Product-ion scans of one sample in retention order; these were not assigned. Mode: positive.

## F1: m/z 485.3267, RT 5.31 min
485.3266 ... 999
187.1482 ... 455
467.3158 ... 305
119.0860 ... 288
215.1438 ... 280
145.1015 ... 280
95.0863 ... 256
201.1645 ... 243
107.0861 ... 216
189.1637 ... 216
185.1333 ... 215
173.1331 ... 213
133.1013 ... 204
159.1170 ... 193
109.1017 ... 191
171.1172 ... 178
121.1017 ... 163
175.1484 ... 161

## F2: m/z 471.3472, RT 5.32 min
231.1382 ... 999
203.1433 ... 626
161.0964 ... 363
185.1326 ... 307
213.1279 ... 302
121.1015 ... 267
175.1485 ... 235
233.1541 ... 232
95.0861 ... 212
119.0860 ... 209
133.1014 ... 170
109.1015 ... 163
232.1421 ... 157
145.1017 ... 133
189.1646 ... 132
187.1482 ... 125
135.0805 ... 114
147.1173 ... 112

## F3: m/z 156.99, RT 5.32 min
115.9645 ... 999
106.9924 ... 543
125.0028 ... 512
74.9382 ... 305
97.0081 ... 176
133.9749 ... 168
78.9977 ... 100
92.9486 ... 92

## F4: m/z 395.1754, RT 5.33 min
98.0969 ... 999
311.1173 ... 544
182.1542 ... 182
317.1979 ... 50
312.1216 ... 45

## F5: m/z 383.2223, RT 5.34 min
151.0755 ... 999
191.0705 ... 960
241.1227 ... 372
337.2160 ... 278
119.0857 ... 236
107.0859 ... 232
199.1487 ... 228
173.0598 ... 177
173.0961 ... 169
173.1324 ... 165
95.0861 ... 152
163.1484 ... 139
267.1388 ... 128
159.0808 ... 124
81.0705 ... 117
163.0750 ... 113
109.1016 ... 113
105.0704 ... 107

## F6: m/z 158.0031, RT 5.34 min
125.0028 ... 999
106.9924 ... 949
115.9644 ... 419
97.0081 ... 303
117.9599 ... 247
78.9976 ... 177
74.9382 ... 157
128.9510 ... 108
55.9352 ... 78
76.9336 ... 69
133.9748 ... 65
102.0918 ... 65
135.9456 ... 51
92.9486 ... 51

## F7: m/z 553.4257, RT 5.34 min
95.0860 ... 999
81.0705 ... 900
145.1013 ... 667
171.1169 ... 639
109.1016 ... 565
67.0550 ... 562
157.1013 ... 558
119.0858 ... 546
159.1170 ... 529
133.1014 ... 518
185.1326 ... 488
93.0704 ... 471
107.0859 ... 468
69.0706 ... 462
173.1327 ... 453
131.0858 ... 431
121.1015 ... 428
553.4262 ... 415

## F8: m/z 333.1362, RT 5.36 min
189.0058 ... 999
174.9902 ... 877
315.1629 ... 859
185.0107 ... 652
131.0002 ... 378
177.0210 ... 368
169.0160 ... 366
199.0265 ... 346
140.9846 ... 311
170.9951 ... 301
143.0002 ... 298
203.0212 ... 290
155.0003 ... 288
191.0365 ... 277
201.0057 ... 273
167.0003 ... 271
64.0689 ... 250
181.0158 ... 248

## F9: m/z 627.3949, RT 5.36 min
333.1739 ... 999
315.1630 ... 925
351.1838 ... 176
316.1670 ... 106
334.1763 ... 91

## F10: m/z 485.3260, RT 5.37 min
485.3268 ... 999
187.1483 ... 493
467.3151 ... 301
215.1433 ... 240
201.1643 ... 240
145.1018 ... 232
189.1641 ... 228
95.0861 ... 203
121.1013 ... 190
119.0858 ... 172
159.1175 ... 157
173.1326 ... 153
107.0860 ... 145
171.1170 ... 144
185.1328 ... 134
109.1017 ... 132
133.1013 ... 132
93.0704 ... 128

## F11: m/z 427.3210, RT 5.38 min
95.0860 ... 999
109.1014 ... 958
137.0962 ... 863
173.1328 ... 861
187.1480 ... 762
161.1328 ... 702
159.1171 ... 681
107.0859 ... 604
81.0705 ... 603
121.1015 ... 601
119.0859 ... 572
145.1012 ... 518
203.1437 ... 518
175.1482 ... 516
147.1170 ... 497
133.1013 ... 476
105.0704 ... 452
189.1638 ... 448

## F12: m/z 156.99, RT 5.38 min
115.9644 ... 999
125.0027 ... 443
106.9923 ... 433
74.9381 ... 314
133.9748 ... 169
97.0081 ... 138
92.9486 ... 98
78.9976 ... 82

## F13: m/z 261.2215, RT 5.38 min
203.1795 ... 999
243.2111 ... 980
121.1012 ... 957
147.1169 ... 925
93.0704 ... 867
161.1327 ... 720
107.0859 ... 719
187.1482 ... 718
95.0861 ... 647
81.0704 ... 609
135.1167 ... 592
119.0858 ... 586
173.1324 ... 534
145.1012 ... 519
105.0704 ... 512
133.1013 ... 471
109.1014 ... 469
261.2219 ... 432

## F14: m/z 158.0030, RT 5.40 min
125.0027 ... 999
106.9923 ... 983
115.9644 ... 461
97.0081 ... 320
117.9598 ... 267
78.9976 ... 184
74.9381 ... 172
128.9510 ... 117
55.9351 ... 90
76.9336 ... 86
133.9748 ... 78
92.9486 ... 59
102.0918 ... 59
135.9456 ... 50
135.9702 ... 49

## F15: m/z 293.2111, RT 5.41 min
293.2105 ... 999
81.0705 ... 542
107.0858 ... 381
95.0858 ... 380
93.0704 ... 297
67.0549 ... 292
119.0859 ... 270
133.1014 ... 260
275.2002 ... 241
121.1014 ... 230
105.0701 ... 224
69.0704 ... 197
79.0547 ... 193
109.1013 ... 191
95.0497 ... 191
55.0550 ... 176
83.0861 ... 169
125.0961 ... 168

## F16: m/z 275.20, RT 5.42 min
275.2005 ... 999
133.1012 ... 973
105.0702 ... 860
119.0858 ... 839
147.1168 ... 760
81.0704 ... 482
91.0547 ... 375
107.0858 ... 346
93.0704 ... 340
145.1009 ... 315
95.0860 ... 307
131.0854 ... 287
159.1169 ... 248
67.0549 ... 247
79.0547 ... 242
109.1016 ... 240
69.0704 ... 204
83.0860 ... 203

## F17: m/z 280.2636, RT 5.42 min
95.0859 ... 999
81.0704 ... 966
109.1016 ... 647
67.0549 ... 646
69.0705 ... 616
83.0859 ... 595
123.1166 ... 330
133.1014 ... 318
55.0549 ... 303
121.1011 ... 302
107.0858 ... 300
93.0703 ... 296
97.1014 ... 288
57.0706 ... 286
147.1168 ... 205
135.1169 ... 199
245.2260 ... 184
119.0856 ... 176

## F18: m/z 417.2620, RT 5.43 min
217.1198 ... 999
383.2564 ... 165
98.0968 ... 122
385.2337 ... 105
218.1234 ... 45
182.1538 ... 43

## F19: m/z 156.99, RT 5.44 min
115.9643 ... 999
125.0026 ... 446
106.9922 ... 423
74.9381 ... 289
133.9746 ... 167
97.0080 ... 139
92.9485 ... 99
78.9975 ... 84

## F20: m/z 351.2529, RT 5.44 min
71.0861 ... 999
93.0703 ... 636
179.1429 ... 548
81.0703 ... 469
79.0548 ... 444
99.0807 ... 436
95.0858 ... 424
107.0858 ... 376
135.1169 ... 340
67.0549 ... 321
151.1116 ... 304
121.1014 ... 287
91.0546 ... 263
119.0857 ... 258
105.0702 ... 253
133.1013 ... 245
161.1323 ... 228
69.0704 ... 204

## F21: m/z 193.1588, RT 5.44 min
135.1168 ... 999
193.1585 ... 537
175.1481 ... 467
93.0703 ... 342
107.0858 ... 329
109.0651 ... 276
109.1014 ... 271
133.1012 ... 266
81.0703 ... 246
119.0856 ... 240
99.0807 ... 225
135.0440 ... 212
137.0963 ... 195
95.0859 ... 164
123.1167 ... 145
107.9602 ... 139
69.0704 ... 138
85.0652 ... 130

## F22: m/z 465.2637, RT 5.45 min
165.0545 ... 999
239.1791 ... 434
169.1009 ... 165
241.1945 ... 108
145.1011 ... 97
240.1824 ... 58
166.0582 ... 50
151.0748 ... 43
253.1939 ... 40

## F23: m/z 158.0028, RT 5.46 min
125.0026 ... 999
106.9922 ... 911
115.9643 ... 473
97.0080 ... 316
117.9597 ... 257
74.9381 ... 181
78.9975 ... 178
128.9508 ... 99
76.9335 ... 85
55.9351 ... 84
133.9746 ... 79
92.9485 ... 56
102.0916 ... 56
135.9454 ... 50
135.9700 ... 48

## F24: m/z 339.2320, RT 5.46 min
175.1117 ... 999
187.1116 ... 877
135.0804 ... 451
339.2326 ... 280
161.0961 ... 248
121.0647 ... 231
159.0804 ... 160
201.1276 ... 127
173.1321 ... 96
205.1585 ... 88
95.0858 ... 87
93.0704 ... 67
163.1479 ... 67
147.1167 ... 64
81.0703 ... 63
105.0699 ... 62
109.1015 ... 61
107.0858 ... 61

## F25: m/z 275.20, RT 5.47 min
133.1009 ... 999
105.0701 ... 937
119.0856 ... 921
275.1998 ... 886
147.1167 ... 674
91.0545 ... 525
131.0851 ... 394
93.0702 ... 385
81.0703 ... 338
107.0855 ... 315
95.0862 ... 309
67.0547 ... 288
145.1009 ... 274
161.1319 ... 247
159.1163 ... 246
55.0548 ... 242
219.1741 ... 230
121.1012 ... 216

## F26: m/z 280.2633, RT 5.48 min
95.0858 ... 999
81.0703 ... 959
69.0705 ... 674
67.0548 ... 578
83.0860 ... 546
109.1012 ... 527
55.0549 ... 338
97.1016 ... 322
107.0856 ... 276
57.0705 ... 272
121.1013 ... 263
123.1168 ... 246
133.1010 ... 237
147.1167 ... 236
71.0861 ... 219
119.0855 ... 217
93.0700 ... 201
245.2254 ... 194

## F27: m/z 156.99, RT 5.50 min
115.9642 ... 999
125.0025 ... 405
106.9921 ... 377
74.9380 ... 301
133.9746 ... 162
97.0079 ... 125
92.9484 ... 97
78.9975 ... 71

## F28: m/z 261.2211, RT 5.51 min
121.1014 ... 999
95.0860 ... 852
175.1481 ... 781
107.0858 ... 760
93.0704 ... 687
135.1168 ... 683
203.1795 ... 676
243.2106 ... 613
147.1169 ... 567
81.0704 ... 511
109.1015 ... 504
119.0858 ... 481
173.1326 ... 448
159.1170 ... 429
133.1013 ... 424
261.2214 ... 384
145.1012 ... 372
187.1484 ... 370

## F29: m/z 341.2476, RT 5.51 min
135.0805 ... 999
239.1791 ... 183
145.1012 ... 178
107.0858 ... 140
169.1013 ... 124
159.1167 ... 106
95.0859 ... 94
149.0961 ... 91
119.0857 ... 86
201.1637 ... 79
121.1014 ... 64
123.0806 ... 63
173.1322 ... 59
81.0704 ... 59
131.0858 ... 59
109.1014 ... 57
136.0838 ... 54
69.0341 ... 52

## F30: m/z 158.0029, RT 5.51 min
125.0027 ... 999
106.9923 ... 925
115.9644 ... 533
117.9598 ... 303
97.0080 ... 300
74.9381 ... 201
78.9976 ... 172
76.9335 ... 96
128.9509 ... 93
133.9747 ... 93
55.9351 ... 76
102.0917 ... 62
92.9485 ... 62
135.9700 ... 55
135.9454 ... 47

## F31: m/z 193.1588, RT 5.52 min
109.0651 ... 999
193.1588 ... 916
135.1169 ... 890
175.1481 ... 812
107.0858 ... 475
119.0858 ... 438
69.0705 ... 375
133.1013 ... 368
93.0703 ... 364
123.1170 ... 363
109.1015 ... 336
95.0496 ... 320
95.0859 ... 317
137.0961 ... 310
71.0498 ... 293
85.0653 ... 232
81.0704 ... 231
105.0702 ... 151

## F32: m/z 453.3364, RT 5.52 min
233.1537 ... 999
95.0860 ... 747
173.1325 ... 531
121.1014 ... 485
147.1170 ... 419
159.1167 ... 305
107.0858 ... 295
133.1012 ... 290
109.1014 ... 257
145.1014 ... 231
187.1479 ... 220
119.0858 ... 217
189.1642 ... 211
81.0703 ... 202
149.0966 ... 194
201.1638 ... 181
93.0703 ... 178
191.1433 ... 171

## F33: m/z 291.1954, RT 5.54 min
119.0857 ... 999
147.0804 ... 919
81.0703 ... 653
79.0548 ... 558
91.0546 ... 515
107.0857 ... 508
67.0549 ... 450
97.1015 ... 439
145.1010 ... 436
55.0550 ... 408
95.0859 ... 368
131.0854 ... 351
93.0704 ... 345
117.0699 ... 335
105.0701 ... 326
135.0805 ... 307
83.0860 ... 301
273.1851 ... 290

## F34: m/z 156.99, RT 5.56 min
115.9643 ... 999
125.0026 ... 370
106.9923 ... 356
74.9381 ... 303
133.9747 ... 170
97.0080 ... 110
92.9485 ... 105
78.9976 ... 73

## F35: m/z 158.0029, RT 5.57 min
125.0025 ... 999
106.9922 ... 919
115.9642 ... 510
97.0079 ... 307
117.9596 ... 280
74.9380 ... 195
78.9975 ... 175
76.9335 ... 98
128.9507 ... 88
133.9745 ... 86
55.9351 ... 72
102.0916 ... 70
92.9484 ... 58
135.9699 ... 51
135.9453 ... 49

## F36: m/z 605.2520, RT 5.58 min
555.1881 ... 999
238.9846 ... 870
256.9952 ... 615
559.2192 ... 477
262.0005 ... 454
408.1590 ... 190
523.1982 ... 179
485.2190 ... 172
541.2089 ... 155
280.0110 ... 144
527.1943 ... 140
332.1266 ... 136
511.1988 ... 131
556.1913 ... 122
451.1754 ... 112
409.2729 ... 109
323.1141 ... 105
245.0476 ... 103

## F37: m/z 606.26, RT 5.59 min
238.9855 ... 999
555.1902 ... 883
256.9962 ... 642
262.0014 ... 629
559.2214 ... 507
556.1927 ... 492
560.2263 ... 336
557.1873 ... 278
561.2194 ... 231
541.2131 ... 193
240.9808 ... 185
527.1932 ... 173
332.1275 ... 169
408.1600 ... 163
409.2737 ... 162
245.0472 ... 161
523.2004 ... 157
239.9872 ... 155

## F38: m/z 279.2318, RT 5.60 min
111.1171 ... 999
69.0705 ... 396
95.0859 ... 250
81.0704 ... 248
107.0858 ... 191
67.0548 ... 189
109.1015 ... 178
149.0233 ... 136
57.0706 ... 120
121.1014 ... 110
93.0702 ... 102
135.1167 ... 70
105.0704 ... 68
123.1170 ... 61
133.1011 ... 60
112.1204 ... 58
236.9846 ... 49
125.0961 ... 46

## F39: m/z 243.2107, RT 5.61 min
243.2107 ... 999
187.1481 ... 438
159.1168 ... 318
173.1325 ... 285
201.1636 ... 273
145.1012 ... 246
95.0859 ... 186
161.1325 ... 182
147.1168 ... 174
119.0858 ... 141
133.1011 ... 132
121.1014 ... 130
109.1016 ... 125
135.1168 ... 124
107.0859 ... 113
131.0854 ... 110
81.0703 ... 90
105.0701 ... 79

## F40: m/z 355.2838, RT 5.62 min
95.0858 ... 999
81.0703 ... 961
109.1013 ... 665
69.0704 ... 561
67.0548 ... 558
121.1012 ... 432
83.0859 ... 410
97.1015 ... 371
123.1168 ... 359
245.2262 ... 351
107.0856 ... 332
161.1322 ... 285
133.1010 ... 283
135.1166 ... 276
149.1323 ... 273
93.0703 ... 250
163.1480 ... 232
263.2361 ... 226

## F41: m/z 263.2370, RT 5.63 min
81.0704 ... 999
95.0860 ... 946
109.1015 ... 608
67.0549 ... 591
123.1171 ... 289
121.1015 ... 270
263.2369 ... 244
83.0861 ... 224
133.1013 ... 216
245.2264 ... 214
93.0704 ... 198
107.0859 ... 182
69.0705 ... 177
147.1170 ... 172
57.0707 ... 169
161.1325 ... 147
119.0858 ... 147
149.1327 ... 137

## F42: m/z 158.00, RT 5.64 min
125.0027 ... 999
106.9923 ... 943
115.9644 ... 612
117.9598 ... 353
97.0081 ... 310
74.9382 ... 225
78.9976 ... 195
76.9336 ... 119
133.9747 ... 96
128.9509 ... 87
92.9486 ... 77
55.9352 ... 70
102.0918 ... 62
135.9702 ... 54
135.9456 ... 49

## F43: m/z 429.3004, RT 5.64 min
109.1015 ... 999
121.1016 ... 313
95.0859 ... 292
107.0858 ... 265
119.0858 ... 261
147.1168 ... 248
133.1013 ... 217
145.1013 ... 198
161.1332 ... 181
173.1328 ... 178
81.0704 ... 172
135.1173 ... 162
93.0704 ... 152
105.0703 ... 148
123.1175 ... 146
159.1167 ... 143
175.1478 ... 141
203.1432 ... 125

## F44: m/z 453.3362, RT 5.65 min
109.1015 ... 999
95.0860 ... 989
201.1638 ... 699
187.1481 ... 468
107.0859 ... 455
119.0858 ... 427
121.1014 ... 369
145.1011 ... 335
175.1481 ... 329
159.1169 ... 308
81.0704 ... 297
133.1012 ... 286
67.0549 ... 276
69.0705 ... 273
173.1324 ... 261
161.1326 ... 260
123.1169 ... 256
147.1168 ... 254

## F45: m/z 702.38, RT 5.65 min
539.3193 ... 999
702.3745 ... 604
540.3226 ... 503
63.9904 ... 192
347.0949 ... 52
541.3241 ... 47

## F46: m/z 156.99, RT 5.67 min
115.9644 ... 999
125.0027 ... 349
106.9923 ... 329
74.9381 ... 312
133.9747 ... 178
97.0080 ... 107
92.9485 ... 102
78.9976 ... 63

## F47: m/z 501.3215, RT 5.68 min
187.1482 ... 999
111.0808 ... 510
189.1637 ... 259
121.1014 ... 216
201.1639 ... 213
119.0858 ... 181
95.0860 ... 162
161.1325 ... 146
175.1483 ... 144
145.1014 ... 122
133.1013 ... 117
213.1640 ... 95
173.1325 ... 94
107.0859 ... 94
109.1016 ... 91
409.3090 ... 88
135.1169 ... 78
159.1172 ... 76

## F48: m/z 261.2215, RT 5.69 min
121.1014 ... 999
93.0704 ... 917
107.0859 ... 876
81.0704 ... 870
135.1169 ... 858
95.0860 ... 833
243.2109 ... 798
147.1169 ... 570
203.1798 ... 565
161.1326 ... 554
261.2214 ... 513
109.1016 ... 465
149.1326 ... 465
145.1012 ... 441
69.0705 ... 440
187.1481 ... 429
173.1326 ... 428
159.1169 ... 406

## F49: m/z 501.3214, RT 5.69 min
187.1482 ... 999
111.0808 ... 554
121.1014 ... 262
119.0857 ... 252
188.1515 ... 246
189.1642 ... 235
95.0860 ... 205
201.1637 ... 203
161.1327 ... 163
107.0859 ... 143
175.1481 ... 139
133.1013 ... 119
145.1013 ... 117
213.1639 ... 111
135.1171 ... 110
109.1017 ... 103
173.1326 ... 103
149.1328 ... 97

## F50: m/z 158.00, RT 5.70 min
125.0027 ... 999
106.9923 ... 965
115.9644 ... 578
117.9598 ... 358
97.0081 ... 333
74.9381 ... 217
78.9976 ... 177
76.9336 ... 113
133.9748 ... 100
128.9509 ... 88
102.0918 ... 86
55.9352 ... 71
92.9486 ... 62
135.9702 ... 57
135.9456 ... 50

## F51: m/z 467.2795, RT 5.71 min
175.1482 ... 999
81.0704 ... 454
159.1169 ... 303
255.2106 ... 237
107.0859 ... 232
95.0860 ... 225
119.0858 ... 205
151.0754 ... 184
105.0703 ... 143
93.0703 ... 132
147.1167 ... 130
161.1325 ... 109
133.1013 ... 106
167.0702 ... 106
185.1325 ... 102
121.1014 ... 97
176.1516 ... 90
109.1015 ... 77

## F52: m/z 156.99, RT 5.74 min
115.9643 ... 999
74.9381 ... 306
125.0027 ... 294
106.9923 ... 291
133.9747 ... 170
97.0080 ... 101
92.9485 ... 91
78.9976 ... 53

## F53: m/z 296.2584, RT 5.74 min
153.1273 ... 999
69.0705 ... 855
81.0704 ... 706
95.0859 ... 665
67.0549 ... 544
135.1168 ... 515
109.1015 ... 499
107.0859 ... 478
83.0861 ... 461
93.0703 ... 450
121.1014 ... 426
57.0706 ... 357
55.0185 ... 242
79.0548 ... 227
71.0862 ... 218
97.1016 ... 188
97.0650 ... 181
123.1171 ... 163

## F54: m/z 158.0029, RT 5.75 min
125.0026 ... 999
106.9922 ... 952
115.9643 ... 667
117.9597 ... 388
97.0080 ... 303
74.9381 ... 275
78.9975 ... 180
76.9335 ... 132
133.9746 ... 119
128.9509 ... 87
92.9485 ... 82
102.0917 ... 78
135.9701 ... 62
55.9351 ... 60
135.9454 ... 45
94.9440 ... 42

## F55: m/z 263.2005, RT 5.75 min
123.0805 ... 999
95.0859 ... 919
121.1013 ... 271
107.0858 ... 252
137.0960 ... 249
81.0704 ... 169
187.1480 ... 138
93.0703 ... 115
109.1014 ... 91
125.0962 ... 89
67.0548 ... 84
133.1010 ... 76
105.0703 ... 72
227.1791 ... 67
151.1116 ... 61
109.0652 ... 61
119.0856 ... 52
96.0893 ... 52

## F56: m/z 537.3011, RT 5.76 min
537.3029 ... 999
213.0901 ... 26
95.0860 ... 26
469.5229 ... 26
518.3345 ... 24
107.0859 ... 24
253.7456 ... 23
177.8708 ... 23
399.6712 ... 23
226.9134 ... 22
480.1778 ... 22
374.8299 ... 22
338.0714 ... 22
67.0552 ... 19
55.0549 ... 19

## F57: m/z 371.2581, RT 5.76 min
135.0804 ... 999
203.1793 ... 310
137.0960 ... 262
95.0859 ... 253
109.1014 ... 195
145.1011 ... 135
119.0857 ... 126
107.0858 ... 126
133.1012 ... 113
147.1168 ... 107
229.1586 ... 83
325.2521 ... 75
123.0805 ... 68
241.1950 ... 68
121.1013 ... 67
201.1636 ... 67
187.1479 ... 59
136.0838 ... 54

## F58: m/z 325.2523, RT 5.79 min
95.0859 ... 999
135.0804 ... 681
107.0858 ... 640
133.1012 ... 473
119.0857 ... 429
109.1014 ... 423
145.1011 ... 420
147.1168 ... 333
105.0702 ... 312
123.0805 ... 256
187.1480 ... 242
121.1014 ... 235
171.1167 ... 234
203.1793 ... 233
161.1324 ... 213
81.0704 ... 212
93.0703 ... 201
229.1587 ... 200

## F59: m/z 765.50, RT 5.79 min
394.2443 ... 999
393.2409 ... 879
395.2474 ... 215
412.2544 ... 44

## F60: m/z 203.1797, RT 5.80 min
203.1798 ... 999
147.1171 ... 763
133.1015 ... 614
105.0704 ... 439
95.0862 ... 388
119.0860 ... 357
109.1017 ... 328
161.1328 ... 312
107.0861 ... 214
81.0706 ... 178
121.1017 ... 176
175.1486 ... 144
84.9603 ... 116
69.0706 ... 111
63.9733 ... 98
93.0704 ... 90
91.0548 ... 76
123.1171 ... 69

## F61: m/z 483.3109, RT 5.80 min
203.1798 ... 999
159.0807 ... 444
229.1227 ... 337
95.0861 ... 263
201.1638 ... 241
133.1015 ... 200
119.0860 ... 196
189.1642 ... 192
483.3093 ... 187
107.0858 ... 182
147.1169 ... 177
217.1223 ... 177
187.1486 ... 175
147.0810 ... 172
109.1016 ... 155
349.2540 ... 149
145.1017 ... 144
247.1336 ... 142

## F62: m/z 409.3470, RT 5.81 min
203.1798 ... 999
177.1641 ... 808
95.0861 ... 720
205.1591 ... 597
149.1327 ... 566
121.1016 ... 529
107.0860 ... 504
163.1483 ... 434
109.1016 ... 407
175.1485 ... 385
189.1640 ... 351
133.1015 ... 338
81.0706 ... 292
147.1171 ... 274
187.1485 ... 267
135.1171 ... 249
119.0858 ... 245
161.1328 ... 235

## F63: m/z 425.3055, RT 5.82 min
97.0653 ... 999
95.0860 ... 929
173.1326 ... 865
107.0859 ... 860
187.1484 ... 850
119.0859 ... 779
121.1015 ... 751
159.1169 ... 615
147.1170 ... 597
161.1328 ... 545
145.1013 ... 540
199.1486 ... 529
109.1015 ... 503
201.1643 ... 482
69.0706 ... 469
175.1483 ... 468
133.1015 ... 465
135.1171 ... 459

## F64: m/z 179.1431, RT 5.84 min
81.0704 ... 999
95.0860 ... 897
67.0549 ... 860
179.1431 ... 798
79.0548 ... 660
119.0858 ... 469
93.0704 ... 463
91.0547 ... 449
97.0652 ... 415
83.0497 ... 401
133.1013 ... 325
105.0704 ... 284
155.9748 ... 273
161.1324 ... 267
83.0861 ... 243
55.0550 ... 237
81.0341 ... 200
109.1016 ... 188

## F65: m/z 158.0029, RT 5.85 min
125.0027 ... 999
106.9923 ... 969
115.9644 ... 722
117.9598 ... 434
97.0080 ... 314
74.9381 ... 289
78.9976 ... 182
76.9335 ... 151
133.9748 ... 122
128.9509 ... 92
102.0918 ... 91
92.9486 ... 85
135.9701 ... 76
55.9351 ... 69
94.9440 ... 42
135.9455 ... 42

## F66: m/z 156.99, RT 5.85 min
115.9643 ... 999
74.9381 ... 321
125.0027 ... 251
106.9923 ... 245
133.9747 ... 171
92.9485 ... 100
97.0080 ... 82
78.9976 ... 49

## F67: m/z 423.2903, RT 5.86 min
187.1117 ... 999
95.0858 ... 899
107.0858 ... 797
119.0857 ... 759
81.0704 ... 691
199.1481 ... 689
121.1012 ... 684
159.1168 ... 630
133.1011 ... 587
171.1167 ... 553
147.1166 ... 532
145.1013 ... 531
109.1014 ... 524
173.1326 ... 490
93.0702 ... 472
161.1327 ... 455
105.0702 ... 430
135.1165 ... 406

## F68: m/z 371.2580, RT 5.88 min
135.0805 ... 999
203.1794 ... 278
95.0859 ... 116
137.0962 ... 109
109.1015 ... 102
133.1013 ... 78
107.0859 ... 69
145.1012 ... 63
119.0857 ... 62
147.1170 ... 61
241.1952 ... 50
136.0836 ... 46
187.1479 ... 45
325.2531 ... 43

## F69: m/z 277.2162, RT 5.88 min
93.0703 ... 999
235.1691 ... 793
107.0858 ... 671
79.0548 ... 475
81.0704 ... 469
121.1014 ... 460
135.1169 ... 452
95.0859 ... 346
67.0549 ... 265
149.1324 ... 245
119.0858 ... 209
69.0705 ... 203
277.2156 ... 199
105.0702 ... 177
109.1014 ... 176
147.1168 ... 162
133.1013 ... 161
83.0860 ... 159

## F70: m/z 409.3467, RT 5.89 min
107.0859 ... 999
205.1588 ... 813
95.0860 ... 790
177.1639 ... 782
121.1014 ... 470
109.1016 ... 423
175.1481 ... 324
187.1479 ... 294
203.1796 ... 281
149.1325 ... 270
133.1013 ... 256
119.0858 ... 249
81.0704 ... 240
135.1169 ... 223
147.1170 ... 201
163.1483 ... 199
189.1635 ... 194
93.0705 ... 180

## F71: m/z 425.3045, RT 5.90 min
95.0859 ... 999
97.0652 ... 811
81.0704 ... 798
121.1013 ... 700
173.1324 ... 666
107.0858 ... 653
109.1014 ... 650
133.1010 ... 550
187.1478 ... 549
119.0857 ... 538
161.1325 ... 538
147.1166 ... 535
159.1169 ... 525
64.0580 ... 514
145.1011 ... 477
69.0705 ... 455
93.0702 ... 445
201.1637 ... 416

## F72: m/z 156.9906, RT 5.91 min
115.9643 ... 999
74.9381 ... 303
125.0026 ... 249
106.9922 ... 234
133.9747 ... 177
92.9485 ... 97
97.0079 ... 78
78.9976 ... 46

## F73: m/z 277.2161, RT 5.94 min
93.0703 ... 999
81.0704 ... 849
67.0549 ... 815
81.0340 ... 806
69.0705 ... 703
95.0496 ... 676
79.0548 ... 672
107.0858 ... 631
277.2162 ... 509
95.0859 ... 489
151.1118 ... 403
105.0702 ... 375
133.1013 ... 361
55.0550 ... 327
121.1013 ... 325
109.1014 ... 324
165.1273 ... 319
91.0546 ... 316

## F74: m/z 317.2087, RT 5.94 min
317.2086 ... 999
106.0866 ... 110
275.1276 ... 62
290.2567 ... 47
91.8664 ... 46
260.1176 ... 43

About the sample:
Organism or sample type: Euphorbiaceae
Mass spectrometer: Q-Exactive Plus
Preparation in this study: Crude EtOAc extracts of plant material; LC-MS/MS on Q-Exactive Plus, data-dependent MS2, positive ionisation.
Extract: ethyl acetate
Method: Q-Exactive Plus, ddMS2, positive mode
Material: plant crude extract
Setting: New Caledonia
Title: New Caledonian Euphorbiaceae part2
